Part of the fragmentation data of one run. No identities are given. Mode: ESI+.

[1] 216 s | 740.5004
87.049 / 0.05; 89.065 / 0.50; 107.055 / 0.09; 131.076 / 0.06; 133.093 / 1.00; 134.097 / 0.07; 175.105 / 0.08; 177.121 / 0.48
221.149 / 0.10; 268.110 / 0.23; 417.198 / 0.05; 498.226 / 0.29; 498.726 / 0.13; 499.230 / 0.05; 501.232 / 0.08; 723.473 / 0.24
724.475 / 0.08; 740.500 / 0.23

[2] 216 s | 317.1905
105.039 / 0.18; 107.055 / 1.00; 108.058 / 0.07; 133.072 / 0.25; 145.073 / 0.06; 147.088 / 0.11; 149.067 / 0.48; 150.071 / 0.05
161.105 / 0.05; 187.121 / 0.08

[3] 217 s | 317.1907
105.039 / 0.35; 107.055 / 0.81; 108.059 / 0.07; 133.072 / 0.19; 145.072 / 0.05; 147.088 / 0.08; 149.068 / 1.00; 150.072 / 0.11
187.122 / 0.06

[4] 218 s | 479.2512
107.055 / 1.00; 108.059 / 0.07; 133.072 / 0.21; 134.073 / 0.04; 145.071 / 0.08; 147.089 / 0.21; 149.067 / 0.10; 161.104 / 0.07
173.064 / 0.05; 181.062 / 0.05; 187.122 / 0.28; 225.158 / 0.06; 233.089 / 0.10; 267.135 / 0.09; 267.170 / 0.10; 269.118 / 0.04
281.168 / 0.15; 477.274 / 0.06

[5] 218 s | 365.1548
99.050 / 0.10; 105.040 / 0.20; 123.085 / 0.09; 137.066 / 0.10; 139.121 / 0.10; 149.067 / 0.21; 163.122 / 0.13; 167.082 / 0.13
167.116 / 0.09; 233.103 / 0.25; 243.112 / 0.14; 245.080 / 0.09; 263.095 / 0.13; 345.198 / 0.30; 347.202 / 0.12; 349.217 / 0.19
363.208 / 1.00; 365.157 / 0.96

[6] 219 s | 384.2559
58.047 / 0.09; 73.033 / 0.30; 80.059 / 0.20; 87.049 / 0.17; 89.065 / 1.00; 90.067 / 0.05; 102.074 / 0.17; 124.087 / 0.11
133.093 / 0.65; 137.067 / 0.07; 149.068 / 0.09; 156.146 / 0.16; 177.121 / 0.13; 183.157 / 0.14; 205.141 / 0.13; 247.099 / 0.06
381.211 / 0.07; 382.248 / 0.08

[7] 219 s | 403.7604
89.065 / 0.98; 133.094 / 1.00; 144.084 / 0.19; 161.072 / 0.12; 177.121 / 0.55; 196.097 / 0.18; 207.065 / 0.32; 218.109 / 0.26
221.149 / 0.15; 225.157 / 0.20; 233.082 / 0.30; 240.124 / 0.25; 251.094 / 0.37; 262.139 / 0.17; 277.111 / 0.35; 321.138 / 0.19
381.216 / 0.42; 381.719 / 0.13

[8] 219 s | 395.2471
73.033 / 0.16; 80.060 / 0.16; 87.049 / 0.07; 89.065 / 1.00; 90.069 / 0.11; 102.072 / 0.17; 107.075 / 0.05; 124.088 / 0.16
133.093 / 0.81; 134.096 / 0.06; 144.083 / 0.11; 177.121 / 0.34; 217.108 / 0.05; 262.169 / 0.08; 305.175 / 0.06; 375.221 / 0.05
393.209 / 0.21; 393.247 / 0.09

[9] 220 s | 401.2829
89.065 / 1.00; 102.074 / 0.14; 105.041 / 0.12; 133.093 / 0.89; 161.074 / 0.14; 167.078 / 0.13; 174.081 / 0.25; 177.120 / 0.49
181.055 / 0.13; 196.097 / 0.23; 207.066 / 0.18; 233.084 / 0.20; 240.122 / 0.14; 245.087 / 0.13; 251.094 / 0.48; 262.138 / 0.14
277.111 / 0.35; 381.214 / 0.24

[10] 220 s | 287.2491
127.119 / 0.20; 184.180 / 1.00; 185.184 / 0.12

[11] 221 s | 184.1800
67.057 / 0.02; 72.086 / 0.23; 81.074 / 0.02; 95.055 / 0.02; 109.107 / 0.14; 127.119 / 0.44; 128.121 / 0.03; 184.180 / 1.00

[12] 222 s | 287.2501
127.119 / 0.24; 184.181 / 1.00; 185.184 / 0.12

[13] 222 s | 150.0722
77.044 / 0.23; 95.055 / 0.30; 105.041 / 1.00; 106.045 / 0.08

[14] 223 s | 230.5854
77.044 / 0.06; 95.055 / 0.10; 105.040 / 1.00; 106.044 / 0.11; 149.069 / 0.59; 150.072 / 0.09; 161.001 / 0.08; 179.012 / 0.19
197.024 / 0.32; 215.036 / 0.52

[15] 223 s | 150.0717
77.044 / 0.23; 95.055 / 0.31; 105.041 / 1.00; 106.045 / 0.08

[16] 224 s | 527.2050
153.064 / 0.10; 181.060 / 1.00; 182.064 / 0.11; 185.092 / 0.24; 199.072 / 0.05; 325.110 / 0.06

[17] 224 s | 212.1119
77.044 / 0.07; 95.055 / 0.10; 105.040 / 1.00; 106.044 / 0.10; 149.068 / 0.49; 150.072 / 0.06

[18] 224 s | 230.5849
77.044 / 0.07; 95.055 / 0.10; 105.040 / 1.00; 106.044 / 0.10; 149.069 / 0.47; 150.072 / 0.09; 161.000 / 0.09; 179.012 / 0.22
197.023 / 0.41; 215.035 / 0.57; 216.038 / 0.05

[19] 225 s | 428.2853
58.047 / 0.06; 73.033 / 0.26; 80.059 / 0.15; 87.050 / 0.11; 89.065 / 1.00; 102.073 / 0.31; 105.040 / 0.20; 111.080 / 0.05
124.088 / 0.19; 133.070 / 0.07; 133.093 / 0.73; 146.103 / 0.07; 149.067 / 0.11; 177.123 / 0.28; 229.056 / 0.05; 233.092 / 0.13
425.272 / 0.06; 425.742 / 0.06

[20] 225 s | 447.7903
89.065 / 0.83; 102.074 / 0.16; 124.088 / 0.09; 133.093 / 1.00; 144.085 / 0.15; 149.068 / 0.12; 177.122 / 0.55; 218.112 / 0.11
221.150 / 0.10; 233.091 / 0.23; 234.094 / 0.18; 235.097 / 0.20; 240.125 / 0.10; 251.094 / 0.17; 262.140 / 0.10; 277.111 / 0.16
425.246 / 0.19; 425.746 / 0.10

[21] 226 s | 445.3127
89.065 / 0.08; 133.093 / 0.09; 177.122 / 0.04; 233.091 / 1.00; 234.094 / 0.12

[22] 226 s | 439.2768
73.033 / 0.04; 89.065 / 0.28; 102.074 / 0.05; 105.039 / 0.04; 124.088 / 0.05; 133.093 / 0.31; 177.122 / 0.11; 233.091 / 1.00
234.094 / 0.04; 239.013 / 0.04; 245.082 / 0.04; 263.092 / 0.05; 283.041 / 0.07; 437.272 / 0.08

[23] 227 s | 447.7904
87.047 / 0.18; 89.065 / 0.85; 102.073 / 0.22; 105.040 / 0.18; 133.093 / 0.86; 149.068 / 0.32; 177.122 / 0.56; 218.116 / 0.13
233.091 / 1.00; 234.095 / 0.68; 235.098 / 0.53; 235.140 / 0.16; 251.094 / 0.15; 262.141 / 0.13; 277.111 / 0.17; 301.113 / 0.24
425.244 / 0.21; 445.229 / 0.14

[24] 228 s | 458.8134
73.034 / 0.13; 80.060 / 0.12; 87.050 / 0.11; 89.065 / 0.94; 102.074 / 0.19; 124.088 / 0.18; 131.077 / 0.07; 133.094 / 1.00
134.097 / 0.09; 146.102 / 0.07; 149.069 / 0.05; 155.110 / 0.10; 177.121 / 0.43; 221.153 / 0.06; 233.092 / 0.31; 234.094 / 0.05
247.071 / 0.11; 251.174 / 0.12

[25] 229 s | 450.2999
73.034 / 0.25; 80.060 / 0.20; 87.050 / 0.15; 89.065 / 0.89; 90.068 / 0.06; 102.073 / 0.32; 105.039 / 0.06; 111.080 / 0.09
124.088 / 0.23; 133.093 / 1.00; 134.097 / 0.06; 146.102 / 0.05; 149.069 / 0.11; 177.122 / 0.35; 233.091 / 0.15; 237.123 / 0.07
285.087 / 0.05; 447.258 / 0.08

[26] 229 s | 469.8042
73.033 / 0.09; 87.050 / 0.08; 89.065 / 0.86; 102.074 / 0.18; 124.088 / 0.10; 133.093 / 1.00; 144.086 / 0.24; 166.100 / 0.08
177.122 / 0.53; 221.151 / 0.12; 233.090 / 0.10; 240.123 / 0.09; 251.092 / 0.13; 261.124 / 0.22; 262.137 / 0.09; 277.110 / 0.13
447.258 / 0.13; 467.285 / 0.18

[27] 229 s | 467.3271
80.059 / 0.10; 87.048 / 0.13; 89.065 / 0.92; 102.074 / 0.20; 124.089 / 0.15; 133.093 / 1.00; 144.085 / 0.24; 155.109 / 0.10
177.123 / 0.47; 218.112 / 0.10; 221.151 / 0.17; 233.089 / 0.15; 251.094 / 0.14; 261.122 / 0.19; 277.112 / 0.12; 447.257 / 0.18
465.237 / 0.11; 465.271 / 0.16

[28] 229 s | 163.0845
77.044 / 0.12; 91.060 / 0.09; 95.053 / 0.26; 103.059 / 0.11; 105.042 / 1.00; 105.073 / 0.06; 119.009 / 0.08; 137.019 / 0.10
157.024 / 0.06

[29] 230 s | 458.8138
73.035 / 0.16; 87.050 / 0.12; 89.065 / 0.76; 102.075 / 0.16; 105.039 / 0.13; 133.093 / 0.73; 149.068 / 0.35; 177.121 / 0.34
215.034 / 0.12; 233.091 / 1.00; 234.097 / 0.21; 249.160 / 0.14; 251.140 / 0.18; 251.175 / 0.17; 263.093 / 0.13; 285.079 / 0.20
457.229 / 0.11; 457.262 / 0.14

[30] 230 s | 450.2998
73.033 / 0.14; 89.065 / 0.20; 105.040 / 0.12; 133.093 / 0.25; 149.066 / 0.19; 163.086 / 0.08; 167.077 / 0.12; 197.020 / 0.09
215.034 / 0.13; 233.090 / 0.30; 234.094 / 0.12; 237.125 / 0.12; 239.073 / 0.27; 257.083 / 0.83; 275.096 / 1.00; 276.099 / 0.14
285.078 / 0.11; 447.250 / 0.08

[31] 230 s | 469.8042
73.034 / 0.17; 87.049 / 0.16; 89.066 / 0.80; 102.075 / 0.22; 105.041 / 0.13; 124.087 / 0.26; 131.091 / 0.21; 133.094 / 1.00
149.069 / 0.13; 177.122 / 0.31; 233.086 / 0.14; 261.120 / 0.28; 283.045 / 0.11; 285.083 / 0.20; 447.251 / 0.10; 467.287 / 0.54
468.264 / 0.11; 468.289 / 0.13

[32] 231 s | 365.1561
99.048 / 0.15; 105.040 / 0.23; 125.068 / 0.14; 135.087 / 0.13; 149.065 / 0.14; 161.001 / 0.15; 179.012 / 0.29; 197.023 / 0.70
215.035 / 1.00; 216.038 / 0.15; 249.058 / 0.14; 251.139 / 0.65; 267.069 / 0.30; 285.080 / 0.43; 293.155 / 0.18; 349.218 / 0.57
363.196 / 0.22; 365.158 / 0.76

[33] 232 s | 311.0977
92.055 / 0.21; 108.050 / 0.37; 141.061 / 0.04; 154.070 / 0.11; 155.077 / 0.08; 156.020 / 0.40; 156.086 / 1.00; 157.088 / 0.07
173.068 / 0.08; 218.035 / 0.08; 230.092 / 0.05; 245.117 / 0.12; 311.098 / 0.18

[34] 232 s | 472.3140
73.034 / 0.32; 80.060 / 0.12; 87.049 / 0.17; 89.065 / 0.89; 102.074 / 0.32; 111.080 / 0.09; 124.088 / 0.27; 133.094 / 1.00
146.104 / 0.09; 149.066 / 0.10; 177.123 / 0.36; 215.035 / 0.12; 233.092 / 0.20; 261.124 / 0.14; 263.100 / 0.10; 263.138 / 0.12
265.156 / 0.21; 285.079 / 0.10

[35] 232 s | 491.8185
73.034 / 0.09; 80.059 / 0.13; 87.050 / 0.14; 89.065 / 0.99; 102.074 / 0.18; 124.089 / 0.11; 133.094 / 1.00; 144.085 / 0.23
155.107 / 0.13; 177.122 / 0.70; 215.036 / 0.09; 221.150 / 0.17; 233.089 / 0.11; 251.095 / 0.08; 281.186 / 0.08; 285.081 / 0.20
469.274 / 0.09; 469.779 / 0.07

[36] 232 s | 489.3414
89.065 / 0.68; 124.089 / 0.11; 133.093 / 1.00; 144.087 / 0.15; 155.110 / 0.10; 175.108 / 0.07; 177.121 / 0.54; 178.125 / 0.08
181.060 / 0.07; 215.037 / 0.07; 221.149 / 0.12; 233.089 / 0.17; 240.128 / 0.07; 251.096 / 0.09; 277.113 / 0.14; 279.166 / 0.06
281.184 / 0.09; 469.267 / 0.07

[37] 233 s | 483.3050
73.034 / 0.10; 89.065 / 0.83; 102.073 / 0.15; 105.041 / 0.10; 121.072 / 0.10; 124.089 / 0.10; 133.093 / 1.00; 144.085 / 0.11
149.069 / 0.11; 177.122 / 0.40; 215.035 / 0.31; 221.150 / 0.10; 233.092 / 0.11; 285.076 / 0.21; 365.148 / 0.21; 383.159 / 0.15
481.254 / 0.12; 481.305 / 0.18

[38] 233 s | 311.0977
92.055 / 0.25; 108.051 / 0.43; 110.066 / 0.05; 127.057 / 0.04; 141.061 / 0.04; 149.068 / 0.04; 154.070 / 0.11; 155.077 / 0.09
156.020 / 0.39; 156.086 / 1.00; 157.089 / 0.07; 173.068 / 0.09; 218.035 / 0.07; 230.093 / 0.05; 245.117 / 0.11; 311.098 / 0.15

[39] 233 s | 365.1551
105.038 / 0.14; 107.092 / 0.14; 123.088 / 0.16; 149.069 / 0.34; 167.081 / 0.16; 179.013 / 0.36; 197.024 / 0.67; 215.033 / 0.58
251.137 / 0.74; 267.066 / 0.14; 285.078 / 0.27; 293.150 / 0.17; 335.200 / 0.13; 347.201 / 0.21; 349.218 / 0.34; 363.195 / 0.38
363.234 / 0.12; 365.157 / 1.00

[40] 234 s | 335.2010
95.053 / 0.03; 105.040 / 0.17; 106.043 / 0.07; 109.072 / 0.03; 123.087 / 0.03; 149.068 / 0.47; 150.072 / 0.27; 151.070 / 0.05
161.000 / 0.04; 179.011 / 0.06; 181.060 / 0.11; 197.024 / 0.17; 215.035 / 0.23; 230.083 / 0.06; 267.066 / 0.06; 285.082 / 0.05
333.186 / 0.05; 335.201 / 1.00

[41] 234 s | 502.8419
73.034 / 0.07; 80.060 / 0.06; 87.049 / 0.08; 89.065 / 0.78; 90.069 / 0.06; 102.074 / 0.20; 124.089 / 0.13; 133.093 / 1.00
134.098 / 0.08; 144.085 / 0.07; 146.102 / 0.07; 155.108 / 0.12; 166.099 / 0.07; 177.122 / 0.45; 221.150 / 0.08; 285.081 / 0.07
295.064 / 0.07; 313.077 / 0.10

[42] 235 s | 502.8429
87.050 / 0.12; 89.065 / 0.69; 102.074 / 0.17; 124.088 / 0.16; 131.077 / 0.07; 133.094 / 1.00; 155.108 / 0.09; 177.122 / 0.38
181.059 / 0.07; 215.035 / 0.08; 221.151 / 0.08; 233.090 / 0.09; 267.070 / 0.09; 285.082 / 0.17; 293.156 / 0.07; 295.067 / 0.12
295.164 / 0.08; 313.075 / 0.15

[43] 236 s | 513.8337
87.050 / 0.14; 89.065 / 0.77; 102.074 / 0.16; 109.108 / 0.15; 124.087 / 0.20; 127.046 / 0.11; 133.094 / 1.00; 135.124 / 0.27
144.086 / 0.13; 175.105 / 0.10; 175.157 / 0.17; 177.122 / 0.35; 193.169 / 0.27; 211.183 / 0.28; 221.149 / 0.12; 233.092 / 0.19
303.134 / 0.10; 305.154 / 0.24

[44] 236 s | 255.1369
79.061 / 0.04; 93.073 / 0.04; 99.051 / 0.04; 105.040 / 0.77; 106.043 / 0.09; 121.035 / 0.27; 123.087 / 0.06; 133.109 / 0.05
141.101 / 0.07; 149.068 / 1.00; 150.071 / 0.05; 151.083 / 0.10; 169.094 / 0.07; 179.080 / 0.05

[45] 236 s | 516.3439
73.033 / 0.18; 80.060 / 0.25; 87.050 / 0.14; 89.065 / 0.80; 102.074 / 0.34; 109.108 / 0.10; 124.088 / 0.26; 127.047 / 0.09
133.093 / 1.00; 135.124 / 0.10; 146.102 / 0.09; 155.110 / 0.08; 175.159 / 0.09; 177.122 / 0.29; 193.169 / 0.14; 211.181 / 0.23
233.091 / 0.08; 305.155 / 0.28

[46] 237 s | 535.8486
80.060 / 0.06; 87.050 / 0.08; 89.065 / 0.70; 102.073 / 0.11; 124.088 / 0.14; 131.079 / 0.05; 133.094 / 1.00; 134.098 / 0.10
144.086 / 0.28; 146.102 / 0.05; 155.108 / 0.13; 166.100 / 0.17; 175.108 / 0.05; 177.122 / 0.60; 178.125 / 0.05; 188.115 / 0.07
218.112 / 0.06; 221.150 / 0.16

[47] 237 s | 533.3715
80.061 / 0.05; 87.049 / 0.07; 89.065 / 0.62; 102.074 / 0.14; 124.088 / 0.12; 131.077 / 0.06; 133.094 / 1.00; 134.097 / 0.08
144.086 / 0.16; 146.103 / 0.05; 155.109 / 0.11; 166.100 / 0.14; 175.106 / 0.06; 177.122 / 0.51; 188.114 / 0.07; 199.136 / 0.05
221.150 / 0.14; 233.091 / 0.05

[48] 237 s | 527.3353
73.032 / 0.07; 80.060 / 0.06; 87.049 / 0.07; 89.065 / 0.94; 90.069 / 0.04; 102.073 / 0.21; 111.081 / 0.07; 124.087 / 0.17
133.094 / 1.00; 134.097 / 0.06; 144.086 / 0.14; 146.102 / 0.09; 155.110 / 0.09; 166.099 / 0.07; 177.123 / 0.47; 181.060 / 0.26
221.151 / 0.14; 525.310 / 0.07

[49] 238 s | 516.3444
73.034 / 0.08; 87.050 / 0.09; 89.065 / 0.47; 102.075 / 0.09; 127.047 / 0.09; 133.093 / 0.27; 155.110 / 0.06; 177.125 / 0.10
193.171 / 0.06; 211.183 / 0.08; 233.090 / 0.19; 277.114 / 0.12; 305.154 / 1.00; 306.155 / 0.16; 307.167 / 0.09; 307.203 / 0.09
317.117 / 0.06; 513.304 / 0.06

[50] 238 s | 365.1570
95.092 / 0.11; 105.040 / 0.22; 119.090 / 0.14; 123.086 / 0.13; 167.079 / 0.24; 183.114 / 0.12; 215.033 / 0.19; 259.104 / 0.12
273.120 / 0.11; 277.109 / 0.29; 285.079 / 0.13; 299.098 / 0.17; 317.109 / 0.21; 347.205 / 0.26; 349.218 / 0.43; 363.201 / 0.46
363.235 / 0.68; 365.161 / 1.00

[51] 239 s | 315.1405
105.040 / 0.36; 107.055 / 0.10; 149.069 / 1.00; 150.072 / 0.10

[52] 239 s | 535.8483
73.033 / 0.12; 80.060 / 0.20; 87.050 / 0.16; 89.065 / 0.78; 102.074 / 0.31; 124.087 / 0.18; 131.078 / 0.06; 133.094 / 1.00
144.085 / 0.05; 146.103 / 0.10; 155.108 / 0.13; 177.122 / 0.33; 277.111 / 0.09; 323.162 / 0.05; 325.147 / 0.16; 325.181 / 0.08
325.216 / 0.05; 337.123 / 0.10

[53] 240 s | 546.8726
80.059 / 0.04; 89.065 / 0.40; 102.074 / 0.10; 124.088 / 0.06; 133.094 / 0.38; 144.084 / 0.05; 177.123 / 0.19; 221.151 / 0.05
233.092 / 0.15; 335.200 / 0.06; 337.124 / 1.00; 338.127 / 0.19

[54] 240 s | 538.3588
73.033 / 0.09; 80.059 / 0.14; 87.049 / 0.17; 89.066 / 1.00; 102.074 / 0.37; 124.088 / 0.38; 133.094 / 0.96; 146.103 / 0.11
155.110 / 0.13; 177.123 / 0.39; 233.090 / 0.10; 243.105 / 0.10; 261.117 / 0.26; 325.143 / 0.31; 325.182 / 0.11; 337.123 / 0.21
535.318 / 0.26; 536.315 / 0.13

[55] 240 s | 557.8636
80.059 / 0.06; 87.049 / 0.10; 89.065 / 0.70; 102.075 / 0.13; 124.088 / 0.17; 133.094 / 1.00; 134.098 / 0.08; 144.085 / 0.18
146.104 / 0.06; 155.110 / 0.11; 166.100 / 0.14; 177.123 / 0.51; 221.152 / 0.11; 233.090 / 0.07; 265.179 / 0.07; 277.112 / 0.18
349.183 / 0.09; 349.224 / 0.08

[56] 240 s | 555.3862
89.065 / 1.00; 102.074 / 0.23; 124.088 / 0.20; 133.094 / 0.97; 144.085 / 0.31; 155.109 / 0.14; 166.100 / 0.15; 177.123 / 0.66
221.149 / 0.21; 259.077 / 0.15; 277.112 / 0.26; 337.124 / 0.09; 347.165 / 0.10; 347.201 / 0.10; 357.157 / 0.10; 552.312 / 0.11
553.296 / 0.16; 553.357 / 0.34

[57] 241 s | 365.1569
93.076 / 0.14; 105.038 / 0.16; 107.095 / 0.17; 109.070 / 0.13; 137.068 / 0.16; 159.078 / 0.18; 163.084 / 0.21; 183.112 / 0.12
197.024 / 0.21; 215.038 / 0.23; 251.145 / 0.13; 261.115 / 0.14; 347.200 / 0.13; 348.204 / 0.13; 349.217 / 0.34; 363.201 / 0.59
363.236 / 0.32; 365.160 / 1.00

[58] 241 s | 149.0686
77.044 / 0.23; 95.055 / 0.32; 105.042 / 1.00; 106.045 / 0.10; 149.069 / 0.18

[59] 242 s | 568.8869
80.060 / 0.07; 87.048 / 0.09; 89.066 / 0.84; 90.067 / 0.05; 102.073 / 0.14; 124.088 / 0.22; 131.080 / 0.07; 133.094 / 1.00
134.097 / 0.08; 144.086 / 0.11; 146.103 / 0.09; 155.109 / 0.11; 166.100 / 0.06; 177.123 / 0.44; 184.083 / 0.05; 221.152 / 0.11
261.117 / 0.05; 567.329 / 0.10

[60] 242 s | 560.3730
73.032 / 0.11; 80.060 / 0.17; 87.050 / 0.07; 89.065 / 0.77; 102.074 / 0.30; 113.068 / 0.08; 124.089 / 0.32; 133.094 / 1.00
146.103 / 0.09; 149.068 / 0.13; 155.107 / 0.10; 177.122 / 0.28; 233.092 / 0.07; 249.157 / 0.11; 335.203 / 0.09; 337.124 / 0.67
349.181 / 0.11; 351.198 / 0.11

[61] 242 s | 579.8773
87.051 / 0.10; 89.065 / 0.76; 90.069 / 0.06; 102.073 / 0.11; 124.088 / 0.18; 131.079 / 0.07; 133.094 / 1.00; 144.086 / 0.31
146.102 / 0.08; 155.111 / 0.10; 166.100 / 0.22; 177.123 / 0.62; 188.115 / 0.12; 221.152 / 0.14; 265.156 / 0.06; 267.173 / 0.12
337.123 / 0.13; 365.153 / 0.07

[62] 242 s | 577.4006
87.049 / 0.10; 89.065 / 0.39; 102.074 / 0.10; 124.089 / 0.13; 133.094 / 0.63; 134.098 / 0.06; 144.085 / 0.14; 166.099 / 0.09
177.122 / 0.26; 221.151 / 0.12; 233.092 / 0.12; 261.123 / 0.09; 267.173 / 0.06; 337.125 / 0.22; 365.156 / 1.00; 365.212 / 0.08
366.159 / 0.20; 367.166 / 0.06

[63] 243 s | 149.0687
77.044 / 0.27; 95.055 / 0.39; 105.042 / 1.00; 106.045 / 0.09; 149.070 / 0.16

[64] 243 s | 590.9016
73.034 / 0.05; 80.060 / 0.06; 87.049 / 0.09; 89.065 / 0.67; 102.074 / 0.13; 124.088 / 0.14; 131.079 / 0.05; 133.094 / 1.00
134.099 / 0.08; 144.086 / 0.11; 146.103 / 0.10; 155.109 / 0.07; 166.100 / 0.05; 177.123 / 0.47; 221.150 / 0.15; 337.126 / 0.07
365.156 / 0.05; 589.348 / 0.07

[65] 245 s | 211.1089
77.044 / 0.05; 95.055 / 0.11; 105.040 / 1.00; 106.043 / 0.04; 149.069 / 0.52; 150.073 / 0.04

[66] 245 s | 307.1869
93.077 / 0.06; 107.056 / 0.60; 107.091 / 0.06; 119.092 / 0.06; 131.057 / 1.00; 131.093 / 0.06; 132.061 / 0.14; 133.073 / 0.16
135.089 / 0.07; 145.073 / 0.07; 145.109 / 0.06; 147.090 / 0.16; 149.068 / 0.06; 159.090 / 0.18; 161.107 / 0.06; 171.090 / 0.09
173.108 / 0.33; 187.124 / 0.12

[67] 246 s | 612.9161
80.060 / 0.09; 87.049 / 0.11; 89.065 / 0.70; 102.074 / 0.14; 107.056 / 0.24; 115.046 / 0.12; 124.089 / 0.15; 131.079 / 0.08
133.094 / 1.00; 134.097 / 0.09; 144.085 / 0.10; 155.109 / 0.18; 166.103 / 0.09; 177.122 / 0.46; 221.151 / 0.13; 281.169 / 0.11
283.186 / 0.26; 611.370 / 0.20

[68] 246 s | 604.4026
80.060 / 0.11; 87.049 / 0.13; 89.066 / 0.63; 90.069 / 0.08; 102.075 / 0.30; 111.082 / 0.07; 124.087 / 0.24; 133.094 / 1.00
146.101 / 0.13; 177.123 / 0.43; 221.152 / 0.07; 291.141 / 0.10; 291.174 / 0.17; 316.125 / 0.08; 337.126 / 0.11; 365.160 / 0.22
366.162 / 0.09; 391.194 / 0.09

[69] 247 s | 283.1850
95.056 / 0.12; 105.041 / 0.29; 107.056 / 1.00; 107.093 / 0.12; 121.072 / 0.09; 133.071 / 0.12; 147.090 / 0.13; 165.082 / 0.10
183.091 / 0.14; 197.023 / 0.12; 197.070 / 0.21; 199.086 / 0.14; 211.086 / 0.61; 212.090 / 0.16; 215.035 / 0.24; 225.103 / 0.19
263.229 / 0.29; 281.237 / 0.22

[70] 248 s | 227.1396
79.058 / 0.24; 81.075 / 0.19; 91.059 / 0.25; 93.075 / 0.62; 95.054 / 0.29; 95.091 / 0.48; 105.040 / 1.00; 105.074 / 0.31
107.056 / 0.22; 107.092 / 0.37; 117.077 / 0.31; 119.092 / 0.18; 121.071 / 0.21; 130.084 / 0.17; 135.124 / 0.68; 145.109 / 0.44
149.068 / 0.99; 163.121 / 0.85

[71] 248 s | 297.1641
105.075 / 0.16; 107.055 / 0.64; 133.072 / 1.00; 134.075 / 0.15; 197.026 / 0.04; 211.086 / 0.04; 215.033 / 0.06

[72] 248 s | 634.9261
89.065 / 0.62; 107.054 / 0.18; 117.097 / 0.10; 124.088 / 0.17; 131.077 / 0.11; 133.092 / 1.00; 146.101 / 0.12; 155.107 / 0.12
177.123 / 0.55; 299.071 / 0.14; 319.170 / 0.10; 323.164 / 0.11; 323.200 / 0.15; 337.117 / 0.19; 407.227 / 0.28; 409.234 / 0.12
411.182 / 0.10; 633.377 / 0.20

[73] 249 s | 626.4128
89.066 / 0.08; 107.055 / 0.27; 124.087 / 0.04; 133.072 / 0.22; 133.093 / 0.13; 149.068 / 0.06; 151.047 / 0.23; 177.103 / 0.06
285.144 / 0.04; 297.165 / 0.09; 313.109 / 0.04; 315.177 / 0.05; 337.123 / 0.05; 399.221 / 0.04; 541.037 / 0.08; 623.063 / 1.00
624.068 / 0.21

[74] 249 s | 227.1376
79.058 / 0.30; 81.074 / 0.22; 83.054 / 0.11; 91.059 / 0.26; 93.075 / 0.57; 95.053 / 0.13; 95.090 / 0.42; 105.039 / 1.00
105.075 / 0.12; 107.054 / 0.17; 107.090 / 0.39; 117.074 / 0.20; 119.089 / 0.10; 121.106 / 0.11; 135.123 / 0.41; 145.107 / 0.40
149.066 / 0.79; 163.119 / 0.41

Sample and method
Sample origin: Homo sapiens
Instrument: maXis
Preparation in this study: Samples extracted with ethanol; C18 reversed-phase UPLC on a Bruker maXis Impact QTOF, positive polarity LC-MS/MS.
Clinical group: healthy late preterm infant
Method: C18 RP-UPLC maXis Impact positive mode
Material: oral cavity swab
